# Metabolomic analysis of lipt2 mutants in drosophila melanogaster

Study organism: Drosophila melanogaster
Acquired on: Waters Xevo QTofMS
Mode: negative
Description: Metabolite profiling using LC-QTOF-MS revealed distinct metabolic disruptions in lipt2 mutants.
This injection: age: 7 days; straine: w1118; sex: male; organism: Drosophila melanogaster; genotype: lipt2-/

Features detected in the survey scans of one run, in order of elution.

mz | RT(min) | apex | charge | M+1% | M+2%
128.964 | 0.09 | 1.2e1 | - | - | -
60.018 | 0.11 | 8.1e0 | - | - | -
102.956 | 0.11 | 5.1e0 | - | - | -
200.104 | 0.12 | 7.1e0 | - | - | -
260.772 | 0.12 | 2.0e0 | - | - | -
112.986 | 0.14 | 1.1e1 | - | - | -
94.925 | 0.16 | 6.7e0 | - | - | -
218.009 | 0.17 | 7.1e0 | - | - | -
92.932 | 0.17 | 4.5e0 | - | - | -
306.979 | 0.17 | 3.0e0 | - | - | -
156.101 | 0.18 | 4.1e0 | - | - | -
120.039 | 0.18 | 2.0e0 | - | - | -
202.991 | 0.19 | 2.4e1 | - | - | -
89.024 | 0.21 | 5.1e0 | - | - | -
197.808 | 0.21 | 2.0e0 | - | - | -
116.931 | 0.22 | 1.1e1 | - | - | -
112.982 | 0.22 | 1.0e1 | - | - | -
134.948 | 0.22 | 8.2e0 | - | - | -
144.972 | 0.24 | 8.1e0 | - | - | -
70.948 | 0.25 | 1.8e1 | - | - | -
242.965 | 0.25 | 8.1e0 | - | - | -
128.959 | 0.28 | 1.5e1 | - | - | -
168.841 | 0.28 | 6.1e0 | - | - | -
120.930 | 0.30 | 1.0e1 | - | - | -
132.945 | 0.31 | 2.3e1 | - | - | -
119.038 | 0.32 | 1.6e1 | - | - | -
142.023 | 0.33 | 1.2e1 | - | - | -
172.837 | 0.35 | 5.1e0 | - | - | -
200.101 | 0.36 | 8.1e0 | - | - | -
89.027 | 0.36 | 5.1e0 | - | - | -
92.932 | 0.37 | 7.1e0 | - | - | -
118.967 | 0.37 | 5.1e0 | - | - | -
201.027 | 0.37 | 5.1e0 | - | - | -
102.956 | 0.38 | 8.1e0 | - | - | -
86.059 | 0.38 | 2.0e0 | - | - | -
118.967 | 0.39 | 5.1e0 | - | - | -
108.902 | 0.40 | 2.0e1 | - | - | -
116.926 | 0.40 | 1.0e1 | - | - | -
114.053 | 0.40 | 6.1e0 | - | - | -
174.106 | 0.40 | 4.9e0 | - | - | -
181.070 | 0.42 | 9.9e0 | - | - | -
160.937 | 0.42 | 8.1e0 | - | - | -
202.093 | 0.42 | 5.1e0 | - | - | -
72.943 | 0.43 | 1.4e1 | - | - | -
128.958 | 0.44 | 1.3e1 | - | - | -
202.988 | 0.46 | 2.5e1 | - | - | -
218.012 | 0.46 | 8.1e0 | - | - | -
92.932 | 0.46 | 7.1e0 | - | - | -
130.960 | 0.47 | 2.0e0 | - | - | -
104.953 | 0.47 | 2.0e0 | - | - | -
244.973 | 0.50 | 3.0e0 | - | - | -
412.874 | 0.50 | 3.0e0 | - | - | -
104.959 | 0.51 | 3.0e0 | - | - | -
92.927 | 0.52 | 9.2e0 | - | - | -
114.055 | 0.54 | 8.1e0 | - | - | -
306.981 | 0.57 | 3.0e1 | - | - | -
224.978 | 0.57 | 2.3e1 | - | - | -
213.086 | 0.57 | 1.4e1 | - | - | -
118.969 | 0.57 | 1.4e1 | - | - | -
134.943 | 0.57 | 1.4e1 | - | - | -
291.010 | 0.57 | 1.1e1 | - | - | -
330.895 | 0.57 | 1.0e1 | - | - | -
549.037 | 0.58 | 1.7e1 | - | - | -
143.979 | 0.58 | 1.3e1 | - | - | -
214.944 | 0.58 | 5.1e0 | - | - | -
451.061 | 0.60 | 2.5e1 | - | - | -
666.978 | 0.60 | 1.0e1 | - | - | -
273.085 | 0.60 | 6.0e0 | - | - | -
811.016 | 0.61 | 1.4e1 | - | - | -
469.044 | 0.61 | 1.3e1 | - | - | -
381.006 | 0.63 | 2.2e1 | - | - | -
322.152 | 0.63 | 7.1e0 | - | - | -
396.994 | 0.64 | 2.3e1 | - | - | -
529.998 | 0.65 | 1.1e1 | - | - | -
137.034 | 0.65 | 9.1e0 | - | - | -
419.969 | 0.65 | 6.1e0 | - | - | -
382.978 | 0.66 | 1.2e1 | - | - | -
253.045 | 0.66 | 4.1e0 | - | - | -
229.998 | 0.67 | 1.2e1 | - | - | -
144.972 | 0.67 | 8.1e0 | - | - | -
106.039 | 0.67 | 6.1e0 | - | - | -
109.043 | 0.68 | 9.1e0 | - | - | -
154.941 | 0.70 | 7.1e0 | - | - | -
227.995 | 0.71 | 2.8e1 | - | - | -
108.904 | 0.71 | 5.1e0 | - | - | -
186.023 | 0.73 | 2.5e1 | - | - | -
250.030 | 0.75 | 1.7e1 | - | - | -
128.041 | 0.75 | 1.2e1 | - | - | -
541.105 | 0.75 | 3.2e0 | - | - | -
95.018 | 0.77 | 1.0e1 | - | - | -
87.011 | 0.78 | 2.5e1 | - | - | -
311.108 | 0.78 | 2.3e1 | - | - | -
429.092 | 0.78 | 1.4e1 | - | - | -
334.120 | 0.78 | 1.0e1 | - | - | -
288.983 | 0.78 | 8.1e0 | - | - | -
382.108 | 0.78 | 7.1e0 | - | - | -
220.118 | 0.79 | 2.7e1 | - | - | -
85.027 | 0.79 | 1.8e1 | - | - | -
474.089 | 0.84 | 1.8e1 | - | - | -
439.083 | 0.85 | 7.1e0 | - | - | -
295.130 | 0.86 | 1.7e1 | - | - | -
116.932 | 0.87 | 5.9e0 | - | - | -
845.260 | 0.88 | 2.1e1 | - | - | -
443.140 | 0.89 | 2.4e1 | - | - | -
722.197 | 0.91 | 2.9e1 | - | - | -
220.032 | 0.91 | 1.0e1 | - | - | -
213.019 | 0.92 | 2.4e1 | - | - | -
99.009 | 0.92 | 1.1e1 | - | - | -
112.987 | 0.92 | 1.0e1 | - | - | -
187.011 | 0.93 | 1.2e1 | - | - | -
74.946 | 0.95 | 5.1e0 | - | - | -
115.007 | 0.95 | 2.0e0 | - | - | -
72.945 | 0.98 | 2.0e1 | - | - | -
132.950 | 0.98 | 1.8e1 | - | - | -
86.060 | 0.98 | 2.0e0 | - | - | -
564.181 | 0.99 | 8.1e0 | - | - | -
396.994 | 1.00 | 3.0e0 | - | - | -
412.972 | 1.03 | 3.0e0 | - | - | -
340.055 | 1.06 | 5.1e0 | - | - | -
92.930 | 1.06 | 4.1e0 | - | - | -
157.994 | 1.08 | 1.8e1 | - | - | -
119.032 | 1.08 | 1.7e1 | - | - | -
341.107 | 1.09 | 9.1e0 | - | - | -
181.073 | 1.12 | 1.0e1 | - | - | -
125.037 | 1.12 | 4.3e0 | - | - | -
110.897 | 1.13 | 1.6e1 | - | - | -
213.948 | 1.13 | 5.8e0 | - | - | -
218.030 | 1.14 | 2.3e1 | - | - | -
240.967 | 1.14 | 1.2e1 | - | - | -
60.020 | 1.14 | 6.7e0 | - | - | -
300.006 | 1.15 | 4.1e0 | - | - | -
110.902 | 1.16 | 1.6e1 | - | - | -
328.915 | 1.16 | 3.0e0 | - | - | -
158.991 | 1.17 | 2.9e1 | - | - | -
238.998 | 1.17 | 9.1e0 | - | - | -
220.038 | 1.17 | 5.1e0 | - | - | -
156.100 | 1.19 | 4.1e0 | - | - | -
200.104 | 1.20 | 9.1e0 | - | - | -
170.838 | 1.20 | 7.1e0 | - | - | -
192.960 | 1.20 | 7.1e0 | - | - | -
94.928 | 1.20 | 6.1e0 | - | - | -
101.020 | 1.20 | 3.0e0 | - | - | -
116.973 | 1.21 | 1.6e1 | - | - | -
74.942 | 1.22 | 5.1e0 | - | - | -
108.903 | 1.23 | 2.3e1 | - | - | -
72.945 | 1.23 | 1.9e1 | - | - | -
112.985 | 1.23 | 1.0e1 | - | - | -
178.932 | 1.23 | 3.8e0 | - | - | -
134.942 | 1.24 | 8.1e0 | - | - | -
102.055 | 1.24 | 2.0e0 | - | - | -
87.010 | 1.24 | 2.0e0 | - | - | -
202.992 | 1.26 | 1.9e1 | - | - | -
102.954 | 1.26 | 7.5e0 | - | - | -
60.016 | 1.26 | 5.1e0 | - | - | -
142.018 | 1.27 | 1.1e1 | - | - | -
215.113 | 1.28 | 9.1e0 | - | - | -
144.973 | 1.29 | 8.1e0 | - | - | -
116.931 | 1.29 | 6.1e0 | - | - | -
234.977 | 1.29 | 3.0e0 | - | - | -
202.984 | 1.30 | 1.3e1 | - | - | -
110.905 | 1.30 | 1.2e1 | - | - | -
192.959 | 1.30 | 7.1e0 | - | - | -
156.096 | 1.30 | 4.1e0 | - | - | -
218.035 | 1.33 | 2.7e1 | - | - | -
164.033 | 1.33 | 4.1e0 | - | - | -
228.063 | 1.34 | 2.4e1 | - | - | -
92.932 | 1.34 | 7.1e0 | - | - | -
78.961 | 1.35 | 2.7e1 | - | - | -
102.961 | 1.35 | 7.1e0 | - | - | -
338.938 | 1.36 | 4.1e0 | - | - | -
112.989 | 1.38 | 1.1e1 | - | - | -
154.057 | 1.38 | 5.7e0 | - | - | -
148.045 | 1.41 | 8.1e0 | - | - | -
128.958 | 1.43 | 1.6e1 | - | - | -
112.986 | 1.43 | 1.1e1 | - | - | -
134.941 | 1.43 | 1.0e1 | - | - | -
200.101 | 1.43 | 9.3e0 | - | - | -
102.955 | 1.44 | 7.1e0 | - | - | -
223.970 | 1.44 | 3.0e0 | - | - | -
94.929 | 1.49 | 3.0e0 | - | - | -
110.900 | 1.50 | 1.6e1 | - | - | -
87.009 | 1.50 | 4.1e0 | - | - | -
132.947 | 1.52 | 2.5e1 | - | - | -
116.973 | 1.52 | 1.9e1 | - | - | -
142.021 | 1.52 | 1.1e1 | - | - | -
352.957 | 1.54 | 3.0e0 | - | - | -
88.040 | 1.54 | 2.0e0 | - | - | -
135.032 | 1.55 | 1.5e1 | - | - | -
119.035 | 1.57 | 1.6e1 | - | - | -
200.098 | 1.57 | 8.1e0 | - | - | -
104.958 | 1.57 | 3.0e0 | - | - | -
114.053 | 1.58 | 7.1e0 | - | - | -
240.971 | 1.59 | 2.7e1 | - | - | -
218.002 | 1.59 | 1.0e1 | - | - | -
182.974 | 1.59 | 2.0e0 | - | - | -
89.024 | 1.61 | 7.0e0 | - | - | -
174.113 | 1.61 | 3.0e0 | - | - | -
110.903 | 1.62 | 9.1e0 | - | - | -
134.946 | 1.62 | 8.5e0 | - | - | -
144.979 | 1.62 | 7.1e0 | - | - | -
116.933 | 1.64 | 4.6e0 | - | - | -
112.896 | 1.64 | 4.1e0 | - | - | -
128.962 | 1.65 | 1.5e1 | - | - | -
92.929 | 1.65 | 8.1e0 | - | - | -
170.832 | 1.65 | 7.1e0 | - | - | -
174.108 | 1.65 | 5.1e0 | - | - | -
284.987 | 1.65 | 3.0e0 | - | - | -
134.892 | 1.69 | 4.5e0 | - | - | -
341.111 | 1.69 | 4.1e0 | - | - | -
181.073 | 1.70 | 1.6e1 | - | - | -
135.029 | 1.70 | 7.1e0 | - | - | -
262.072 | 1.70 | 4.1e0 | - | - | -
158.349 | 1.71 | 2.0e0 | - | - | -
202.093 | 1.73 | 5.3e0 | - | - | -
134.944 | 1.76 | 1.0e1 | - | - | -
200.096 | 1.76 | 9.1e0 | - | - | -
144.975 | 1.77 | 8.1e0 | - | - | -
89.026 | 1.77 | 6.0e0 | - | - | -
182.082 | 1.78 | 4.1e0 | - | - | -
132.946 | 1.79 | 1.9e1 | - | - | -
110.900 | 1.79 | 1.1e1 | - | - | -
215.029 | 1.79 | 2.0e0 | - | - | -
278.035 | 1.80 | 4.1e0 | - | - | -
60.017 | 1.80 | 3.0e0 | - | - | -
120.923 | 1.82 | 7.6e0 | - | - | -
125.048 | 1.82 | 3.0e0 | - | - | -
142.022 | 1.83 | 1.0e1 | - | - | -
202.987 | 1.84 | 1.9e1 | - | - | -
228.070 | 1.85 | 1.4e1 | - | - | -
114.057 | 1.85 | 1.0e1 | - | - | -
116.974 | 1.86 | 1.4e1 | - | - | -
181.070 | 1.87 | 1.7e1 | - | - | -
131.090 | 1.87 | 9.1e0 | - | - | -
201.023 | 1.87 | 9.1e0 | - | - | -
118.972 | 1.87 | 7.1e0 | - | - | -
136.895 | 1.91 | 3.0e0 | - | - | -
174.114 | 1.93 | 3.0e0 | - | - | -
353.036 | 1.94 | 2.7e1 | - | - | -
72.945 | 1.94 | 2.6e1 | - | - | -
114.052 | 1.94 | 5.1e0 | - | - | -
143.979 | 1.94 | 2.0e0 | - | - | -
244.018 | 1.96 | 2.8e1 | - | - | -
146.260 | 1.96 | 2.8e1 | - | - | -
516.066 | 1.96 | 1.8e1 | - | - | -
168.028 | 1.96 | 1.5e1 | - | - | -
146.864 | 1.96 | 5.9e0 | - | - | -
185.009 | 1.96 | 5.1e0 | - | - | -
116.929 | 1.96 | 4.1e0 | - | - | -
127.000 | 1.97 | 1.6e1 | - | - | -
293.096 | 1.97 | 1.2e1 | - | - | -
500.087 | 1.97 | 6.1e0 | - | - | -
119.035 | 1.98 | 1.2e1 | - | - | -
147.268 | 1.98 | 8.0e0 | - | - | -
184.002 | 2.00 | 2.1e1 | - | - | -
88.040 | 2.01 | 9.1e0 | - | - | -
134.892 | 2.01 | 8.1e0 | - | - | -
142.029 | 2.01 | 8.0e0 | - | - | -
156.099 | 2.01 | 5.1e0 | - | - | -
146.640 | 2.01 | 4.0e0 | - | - | -
172.830 | 2.03 | 6.9e0 | - | - | -
74.940 | 2.03 | 5.1e0 | - | - | -
281.979 | 2.04 | 1.8e1 | - | - | -
98.026 | 2.04 | 9.1e0 | - | - | -
74.944 | 2.04 | 6.1e0 | - | - | -
73.032 | 2.04 | 3.0e0 | - | - | -
219.979 | 2.05 | 2.1e1 | - | - | -
275.126 | 2.06 | 1.3e1 | - | - | -
354.026 | 2.06 | 4.1e0 | - | - | -
241.965 | 2.08 | 5.1e0 | - | - | -
134.950 | 2.12 | 6.1e0 | - | - | -
92.931 | 2.12 | 4.1e0 | - | - | -
276.132 | 2.13 | 2.0e0 | - | - | -
119.037 | 2.14 | 1.3e1 | - | - | -
181.071 | 2.15 | 1.1e1 | - | - | -
112.988 | 2.15 | 8.1e0 | - | - | -
132.948 | 2.17 | 2.0e1 | - | - | -
202.988 | 2.17 | 1.6e1 | - | - | -
110.902 | 2.17 | 7.1e0 | - | - | -
158.990 | 2.19 | 2.9e1 | - | - | -
108.905 | 2.19 | 1.6e1 | - | - | -
192.958 | 2.19 | 7.8e0 | - | - | -
92.928 | 2.19 | 4.8e0 | - | - | -
220.936 | 2.19 | 2.0e0 | - | - | -
74.940 | 2.20 | 4.1e0 | - | - | -
202.095 | 2.21 | 7.1e0 | - | - | -
116.927 | 2.21 | 6.9e0 | - | - | -
91.001 | 2.21 | 4.1e0 | - | - | -
125.043 | 2.21 | 4.1e0 | - | - | -
226.992 | 2.24 | 9.1e0 | - | - | -
114.057 | 2.24 | 8.1e0 | - | - | -
201.023 | 2.25 | 6.1e0 | - | - | -
157.998 | 2.26 | 1.5e1 | - | - | -
102.954 | 2.27 | 5.1e0 | - | - | -
110.899 | 2.28 | 1.5e1 | - | - | -
61.018 | 2.28 | 2.0e0 | - | - | -
134.944 | 2.29 | 1.3e1 | - | - | -
295.995 | 2.29 | 4.1e0 | - | - | -
119.037 | 2.31 | 1.9e1 | - | - | -
238.998 | 2.32 | 6.1e0 | - | - | -
92.924 | 2.32 | 3.0e0 | - | - | -
142.019 | 2.33 | 1.1e1 | - | - | -
140.014 | 2.34 | 4.1e0 | - | - | -
87.006 | 2.34 | 3.0e0 | - | - | -
132.947 | 2.35 | 2.3e1 | - | - | -
72.945 | 2.35 | 2.1e1 | - | - | -
112.986 | 2.35 | 1.5e1 | - | - | -
200.097 | 2.36 | 1.2e1 | - | - | -
134.893 | 2.36 | 9.8e0 | - | - | -
174.828 | 2.36 | 7.1e0 | - | - | -
234.977 | 2.36 | 3.0e0 | - | - | -
172.834 | 2.38 | 8.1e0 | - | - | -
243.071 | 2.38 | 5.0e0 | - | - | -
108.901 | 2.39 | 1.9e1 | - | - | -
128.961 | 2.39 | 1.8e1 | - | - | -
240.968 | 2.39 | 1.4e1 | - | - | -
200.092 | 2.39 | 9.1e0 | - | - | -
116.926 | 2.39 | 7.1e0 | - | - | -
99.010 | 2.39 | 3.0e0 | - | - | -
116.974 | 2.40 | 1.3e1 | - | - | -
168.840 | 2.40 | 1.1e1 | - | - | -
228.995 | 2.40 | 5.1e0 | - | - | -
118.971 | 2.41 | 7.5e0 | - | - | -
140.103 | 2.42 | 2.0e0 | - | - | -
142.022 | 2.43 | 8.1e0 | - | - | -
102.958 | 2.45 | 5.1e0 | - | - | -
94.033 | 2.45 | 4.1e0 | - | - | -
299.001 | 2.47 | 3.0e0 | - | - | -
146.041 | 2.48 | 7.1e0 | - | - | -
118.923 | 2.49 | 2.7e1 | - | - | -
158.987 | 2.49 | 2.0e1 | - | - | -
172.833 | 2.49 | 1.0e1 | - | - | -
71.015 | 2.50 | 1.5e1 | - | - | -
181.073 | 2.50 | 9.1e0 | - | - | -
502.997 | 2.50 | 8.1e0 | - | - | -
168.836 | 2.50 | 7.1e0 | - | - | -
267.062 | 2.50 | 6.1e0 | - | - | -
89.025 | 2.53 | 1.1e1 | - | - | -
72.993 | 2.54 | 1.7e1 | - | - | -
136.890 | 2.54 | 1.0e1 | - | - | -
99.008 | 2.55 | 1.9e1 | - | - | -
197.427 | 2.55 | 1.2e1 | - | - | -
131.034 | 2.55 | 1.0e1 | - | - | -
75.010 | 2.55 | 1.0e1 | - | - | -
87.010 | 2.55 | 1.0e1 | - | - | -
361.102 | 2.55 | 4.1e0 | - | - | -
75.008 | 2.56 | 1.5e1 | - | - | -
71.012 | 2.56 | 8.1e0 | - | - | -
662.766 | 2.57 | 2.9e1 | - | - | -
412.882 | 2.57 | 2.8e1 | - | - | -
820.747 | 2.57 | 2.4e1 | - | - | -
198.923 | 2.57 | 2.4e1 | - | - | -
760.742 | 2.57 | 1.8e1 | - | - | -
389.090 | 2.57 | 1.6e1 | - | - | -
450.839 | 2.57 | 1.1e1 | - | - | -
197.818 | 2.57 | 7.1e0 | - | - | -
397.074 | 2.60 | 2.6e1 | - | - | -
98.975 | 2.60 | 2.3e1 | - | - | -
466.810 | 2.60 | 1.6e1 | - | - | -
97.976 | 2.60 | 1.3e1 | - | - | -
412.987 | 2.60 | 9.1e0 | - | - | -
89.019 | 2.61 | 1.4e1 | - | - | -
236.948 | 2.61 | 1.2e1 | - | - | -
101.026 | 2.61 | 8.1e0 | - | - | -
98.034 | 2.61 | 5.7e0 | - | - | -
116.926 | 2.62 | 8.0e0 | - | - | -
330.981 | 2.63 | 2.5e1 | - | - | -
111.009 | 2.63 | 1.2e1 | - | - | -
105.016 | 2.63 | 8.8e0 | - | - | -
60.024 | 2.63 | 5.1e0 | - | - | -
88.047 | 2.63 | 2.0e0 | - | - | -
306.834 | 2.64 | 8.1e0 | - | - | -
142.021 | 2.64 | 5.1e0 | - | - | -
103.004 | 2.66 | 8.1e0 | - | - | -
254.968 | 2.66 | 5.1e0 | - | - | -
429.068 | 2.66 | 5.1e0 | - | - | -
177.039 | 2.67 | 1.2e1 | - | - | -
112.990 | 2.67 | 5.1e0 | - | - | -
97.160 | 2.67 | 4.6e0 | - | - | -
181.071 | 2.68 | 1.1e1 | - | - | -
172.899 | 2.69 | 1.4e1 | - | - | -
156.925 | 2.69 | 3.6e0 | - | - | -
208.984 | 2.70 | 1.6e1 | - | - | -
116.930 | 2.70 | 9.0e0 | - | - | -
217.050 | 2.71 | 2.7e1 | - | - | -
306.830 | 2.71 | 5.9e0 | - | - | -
253.012 | 2.71 | 5.1e0 | - | - | -
135.792 | 2.71 | 2.0e0 | - | - | -
197.053 | 2.73 | 2.3e1 | - | - | -
101.022 | 2.73 | 6.1e0 | - | - | -
270.981 | 2.74 | 1.3e1 | - | - | -
157.992 | 2.74 | 8.1e0 | - | - | -
198.469 | 2.74 | 4.7e0 | - | - | -
238.998 | 2.74 | 2.0e0 | - | - | -
349.962 | 2.74 | 2.0e0 | - | - | -
74.941 | 2.75 | 1.8e1 | - | - | -
128.963 | 2.76 | 7.1e0 | - | - | -
108.904 | 2.77 | 2.7e1 | - | - | -
110.902 | 2.77 | 2.3e1 | - | - | -
142.024 | 2.77 | 5.1e0 | - | - | -
114.051 | 2.77 | 5.1e0 | - | - | -
